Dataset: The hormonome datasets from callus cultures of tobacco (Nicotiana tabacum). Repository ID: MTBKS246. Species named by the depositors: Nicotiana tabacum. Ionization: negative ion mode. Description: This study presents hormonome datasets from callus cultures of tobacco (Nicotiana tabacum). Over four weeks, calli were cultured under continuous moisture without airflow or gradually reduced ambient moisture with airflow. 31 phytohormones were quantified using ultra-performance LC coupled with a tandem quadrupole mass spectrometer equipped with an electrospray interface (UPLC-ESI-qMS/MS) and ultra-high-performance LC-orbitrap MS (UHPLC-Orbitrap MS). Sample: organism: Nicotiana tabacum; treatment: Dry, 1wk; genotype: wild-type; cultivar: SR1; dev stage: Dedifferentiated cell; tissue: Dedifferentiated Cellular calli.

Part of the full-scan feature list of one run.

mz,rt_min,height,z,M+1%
331.177,17.14,6.2e4,-,-
333.151,17.16,3.9e4,-,-
333.228,17.19,1.3e3,-,-
331.141,17.19,2.6e4,-,-
331.120,17.23,8.7e3,-,-
331.250,17.26,1.3e4,-,-
331.131,17.30,3.6e3,-,-
333.111,17.31,1.7e3,-,-
333.135,17.32,7.1e3,-,-
333.023,17.34,1.5e3,-,-
331.167,17.35,2.4e3,-,-
333.182,17.38,1.4e3,-,-
333.111,17.41,1.6e3,-,-
333.146,17.43,1.5e3,-,-
333.062,17.44,1.3e3,-,-
333.031,17.48,6.8e3,-,-
333.245,17.48,3.3e3,-,-
331.240,17.50,3.8e5,-,-
331.131,17.58,1.7e3,-,-
331.192,17.59,6.2e3,-,-
331.249,17.59,5.3e3,-,-
333.229,17.61,1.7e3,-,-
333.156,17.69,5.6e3,-,-
331.240,17.69,1.2e5,-,-
333.110,17.69,3.1e3,-,-
333.120,17.76,3.1e3,-,-
333.229,17.77,2.3e3,-,-
333.219,17.78,1.8e3,-,-
331.131,17.80,1.6e3,-,-
333.031,17.81,1.8e3,-,-
333.111,17.87,1.8e3,-,-
331.177,17.92,6.8e4,-,-
331.000,17.95,1.3e4,-,-
331.069,17.97,2.0e3,-,-
333.168,18.00,2.1e6,-,-
331.131,18.02,1.5e3,-,-
331.167,18.04,3.2e3,-,-
331.192,18.04,2.7e3,-,-
331.095,18.10,1.4e3,-,-
330.984,18.11,1.5e3,-,-
333.229,18.14,2.2e3,-,-
333.147,18.16,1.9e3,-,-
331.192,18.17,1.6e3,-,-
331.249,18.20,1.4e4,-,-
333.135,18.21,6.9e3,-,-
333.284,18.21,1.3e3,-,-
333.208,18.22,1.4e3,-,-
330.984,18.23,1.6e3,-,-
331.177,18.26,6.4e4,-,-
331.153,18.28,1.2e5,-,-
333.157,18.28,6.3e3,-,-
333.050,18.28,2.7e3,-,-
333.182,18.28,1.7e3,-,-
333.075,18.29,2.8e3,-,-
333.111,18.29,1.4e3,-,-
333.208,18.33,2.9e3,-,-
331.240,18.33,1.5e3,-,-
331.083,18.37,1.5e3,-,-
330.984,18.43,1.9e3,-,-
331.203,18.44,2.2e3,-,-
333.192,18.44,9.0e4,-,-
331.167,18.47,1.7e3,-,-
322.151,18.52,2.9e3,-,-
328.222,18.57,1.0e5,-,-
328.185,18.60,1.1e4,-,-
328.149,18.60,1.8e3,-,-
322.070,18.60,1.6e3,-,-
322.108,18.64,1.3e3,-,-
322.166,18.66,2.1e3,-,-
328.177,18.66,6.0e3,-,-
328.213,18.71,2.1e3,-,-
322.239,18.72,1.2e3,-,-
328.149,18.73,2.3e3,-,-
322.166,18.81,1.7e3,-,-
328.139,18.81,6.4e3,-,-
322.203,18.83,1.6e3,-,-
328.223,18.86,5.6e5,-,-
322.166,18.88,2.5e3,-,-
322.188,18.93,2.6e3,-,-
328.119,18.94,2.2e3,-,-
322.166,18.96,2.2e3,-,-
322.203,19.02,2.3e3,-,-
328.177,19.06,2.0e3,-,-
328.149,19.09,2.9e3,-,-
322.094,19.17,2.5e3,-,-
328.130,19.17,3.4e3,-,-
328.120,19.18,1.8e3,-,-
322.166,19.22,2.6e3,-,-
328.130,19.22,1.4e3,-,-
322.138,19.23,1.6e3,-,-
328.119,19.26,1.1e3,-,-
322.212,19.35,1.8e3,-,-
328.119,19.35,1.6e3,-,-
322.130,19.42,1.4e3,-,-
328.140,19.46,1.9e3,-,-
322.175,19.47,4.3e3,-,-
328.223,19.54,4.8e6,-,-
322.203,19.55,4.5e4,-,-
328.185,19.58,1.2e4,-,-
328.120,19.66,2.4e3,-,-
328.168,19.66,1.8e3,-,-
328.249,19.76,2.0e3,-,-
328.167,19.78,1.3e3,-,-
328.177,19.81,1.3e3,-,-
328.249,19.83,1.9e3,-,-
328.120,19.84,3.0e3,-,-
328.140,19.84,1.9e3,-,-
322.166,19.85,2.1e3,-,-
328.149,19.94,2.0e3,-,-
328.213,19.94,1.3e3,-,-
322.166,19.95,1.3e3,-,-
322.211,19.97,3.3e3,-,-
328.177,19.99,1.6e3,-,-
322.188,19.99,2.8e3,-,-
322.203,20.02,2.1e3,-,-
322.150,20.02,1.2e3,-,-
328.149,20.05,3.8e3,-,-
328.213,20.06,1.4e3,-,-
322.136,20.06,2.7e4,-,-
328.140,20.13,3.1e3,-,-
322.203,20.15,1.9e3,-,-
322.167,20.20,1.5e3,-,-
328.213,20.21,1.4e3,-,-
322.203,20.23,1.5e3,-,-
328.140,20.31,2.1e3,-,-
322.203,20.35,1.4e3,-,-
328.120,20.41,1.4e3,-,-
